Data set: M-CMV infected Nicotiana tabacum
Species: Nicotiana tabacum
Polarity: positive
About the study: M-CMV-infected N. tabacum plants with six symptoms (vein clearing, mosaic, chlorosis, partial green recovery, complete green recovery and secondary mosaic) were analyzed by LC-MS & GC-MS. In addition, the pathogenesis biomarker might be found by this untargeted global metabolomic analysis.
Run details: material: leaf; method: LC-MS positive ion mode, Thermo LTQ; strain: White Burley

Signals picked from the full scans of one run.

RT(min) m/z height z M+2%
4.69 888.2 1.7e4 - -
4.69 631.5 1.7e4 - -
4.70 278.5 4.6e4 - -
4.70 174.1 3.1e4 - -
4.70 826.5 1.7e4 - -
4.70 734.2 1.6e4 - -
4.71 389.3 6.2e4 - -
4.71 390.4 5.4e4 - -
4.71 235.1 5.0e4 - -
4.71 236.1 2.7e4 - -
4.71 119.0 1.9e4 - -
4.71 292.3 1.9e4 - -
4.71 129.1 1.8e4 - -
4.71 366.3 1.8e4 - -
4.71 294.4 1.6e4 - -
4.72 479.3 6.2e4 1 -
4.72 223.1 7.9e4 - -
4.72 794.3 2.4e4 - -
4.72 240.1 2.1e4 - -
4.72 861.5 1.9e4 - -
4.72 727.6 1.7e4 1 -
4.73 436.3 8.2e4 1 12
4.73 234.2 6.4e4 - -
4.73 788.4 5.0e4 - -
4.73 339.3 5.0e4 - -
4.73 239.2 3.5e4 - -
4.73 368.3 3.4e4 - -
4.73 233.5 2.9e4 - -
4.73 435.7 2.3e4 - -
4.73 373.3 2.2e4 - -
4.73 367.6 1.9e4 - -
4.73 369.3 1.9e4 - -
4.74 338.3 3.3e4 - -
4.74 317.3 2.5e4 - -
4.74 688.4 2.3e4 - -
4.74 693.6 2.2e4 1 -
4.75 501.4 5.1e4 - -
4.75 687.5 2.7e4 - -
4.75 855.5 2.0e4 - -
4.75 588.4 1.7e4 - -
4.75 300.3 3.8e4 - -
4.75 293.2 3.7e4 - -
4.75 315.2 3.0e4 - -
4.75 785.5 1.5e4 - -
4.76 804.8 6.8e4 - -
4.77 827.5 7.0e4 1 15
4.77 342.2 1.6e4 - -
4.78 442.0 4.8e4 - -
4.78 98.8 3.1e4 - -
4.78 386.2 2.7e4 - -
4.78 447.4 2.4e4 - -
4.78 567.4 2.4e4 1 -
4.78 857.4 2.3e4 1 -
4.78 892.5 2.0e4 - -
4.78 838.6 1.9e4 1 -
4.78 823.6 1.7e4 - -
4.78 391.3 5.6e4 - -
4.78 479.5 5.2e4 - -
4.78 889.6 3.5e4 - -
4.78 474.2 2.9e4 - -
4.78 566.5 2.4e4 - -
4.78 263.3 1.7e4 - -
4.78 686.5 1.7e4 - -
4.80 422.2 7.6e4 1 -
4.80 427.4 7.0e4 1 -
4.80 416.2 1.9e4 - -
4.80 594.2 1.8e4 - -
4.80 850.5 1.8e4 - -
4.80 978.5 1.8e4 - -
4.81 968.5 2.4e4 - -
4.81 356.0 5.0e4 - -
4.81 972.0 3.1e4 - -
4.81 904.3 2.3e4 - -
4.81 775.7 2.0e4 - -
4.81 918.9 1.6e4 - -
4.82 321.2 2.6e4 - -
4.82 675.6 1.9e4 - -
4.82 82.3 1.9e4 - -
4.82 672.6 7.8e4 - -
4.82 701.2 5.9e4 1 18
4.82 293.2 5.1e4 - -
4.82 340.5 4.3e4 - -
4.82 840.6 3.6e4 - -
4.82 723.5 2.4e4 - -
4.83 384.5 4.6e4 - -
4.83 373.4 4.3e4 - -
4.83 385.4 3.7e4 - -
4.83 822.5 3.0e4 - -
4.83 689.2 2.9e4 - -
4.83 454.2 2.5e4 - -
4.83 504.4 2.4e4 - -
4.83 711.4 2.3e4 - -
4.83 693.8 2.2e4 - -
4.83 450.2 2.1e4 - -
4.83 593.3 1.9e4 - -
4.83 818.8 1.9e4 - -
4.83 381.5 1.8e4 - -
4.83 383.4 1.5e4 - -
4.83 781.7 1.5e4 - -
4.84 406.6 4.6e4 - -
4.84 315.4 3.8e4 - -
4.84 823.0 2.5e4 - -
4.84 459.6 1.7e4 - -
4.85 86.4 7.0e4 - -
4.85 594.0 4.7e4 - -
4.85 272.2 3.5e4 - -
4.85 215.3 2.6e4 - -
4.85 505.5 2.5e4 - -
4.85 595.3 2.2e4 1 -
4.85 273.2 1.9e4 - -
4.85 628.8 1.8e4 - -
4.85 240.2 7.3e4 1 -
4.85 509.2 4.0e4 1 -
4.85 993.4 2.9e4 - -
4.85 988.1 2.1e4 - -
4.85 691.6 2.1e4 - -
4.85 902.0 1.9e4 - -
4.85 461.5 1.8e4 - -
4.85 964.6 1.7e4 1 -
4.85 355.4 1.6e4 - -
4.86 926.7 2.1e4 - -
4.86 695.6 2.0e4 1 -
4.87 464.2 4.1e4 - -
4.87 469.4 3.9e4 - -
4.87 235.2 3.4e4 - -
4.87 489.1 2.0e4 - -
4.87 761.8 1.8e4 - -
4.87 791.5 3.1e4 - -
4.87 903.8 2.2e4 - -
4.87 708.7 1.8e4 - -
4.88 455.5 8.6e4 1 -
4.88 865.9 2.8e4 - -
4.88 687.5 2.4e4 - -
4.88 255.3 2.1e4 - -
4.88 616.1 2.1e4 - -
4.88 615.4 1.7e4 - -
4.88 298.4 1.6e4 - -
4.88 545.5 1.6e4 - -
4.88 250.3 4.6e4 1 -
4.88 810.5 3.6e4 - -
4.88 329.3 2.8e4 - -
4.88 541.6 2.5e4 - -
4.88 927.9 2.1e4 - -
4.88 440.3 1.9e4 - -
4.88 932.0 1.9e4 - -
4.88 891.9 1.7e4 1 -
4.88 306.2 1.6e4 - -
4.88 514.4 1.5e4 - -
4.89 859.7 4.6e4 1 -
4.89 996.8 4.0e4 - -
4.89 413.3 3.9e4 - -
4.89 436.4 2.1e4 - -
4.89 643.5 1.8e4 1 -
4.89 576.0 1.8e4 - -
4.89 441.4 1.8e4 - -
4.89 92.0 1.7e4 - -
4.89 521.4 1.7e4 - -
4.89 520.2 1.6e4 - -
4.89 259.2 1.6e4 - -
4.90 731.6 4.8e4 1 -
4.90 854.2 3.7e4 - -
4.90 332.2 2.5e4 - -
4.90 725.7 2.0e4 - -
4.90 176.1 1.6e4 - -
4.90 433.1 1.5e4 - -
4.91 726.3 5.0e4 1 -
4.91 893.8 3.3e4 - -
4.91 839.5 2.0e4 - -
4.91 573.3 1.9e4 - -
4.91 587.5 1.7e4 - -
4.91 377.4 3.2e4 1 -
4.92 322.2 5.7e4 - -
4.92 341.1 5.3e4 - -
4.92 790.5 4.8e4 - -
4.92 624.7 1.7e4 - -
4.93 339.4 6.5e4 - -
4.93 223.3 5.8e4 - -
4.93 529.6 4.0e4 1 -
4.93 523.4 2.6e4 - -
4.93 167.1 1.9e4 - -
4.93 838.5 1.8e4 - -
4.93 224.2 1.7e4 - -
4.93 823.5 1.6e4 - -
4.93 162.2 1.6e4 - -
4.93 804.4 1.6e4 - -
4.94 387.3 8.2e4 - -
4.94 762.5 6.2e4 1 -
4.94 195.1 5.4e4 - -
4.94 906.0 2.3e4 - -
4.95 313.3 5.1e4 - -
4.95 295.4 4.8e4 - -
4.95 778.6 3.5e4 1 -
4.95 679.1 2.5e4 - -
4.95 722.3 2.4e4 - -
4.95 700.5 2.3e4 1 -
4.95 660.2 2.3e4 - -
4.95 443.0 2.3e4 - -
4.95 418.4 2.3e4 - -
4.95 450.3 2.3e4 - -
4.95 734.5 2.2e4 - -
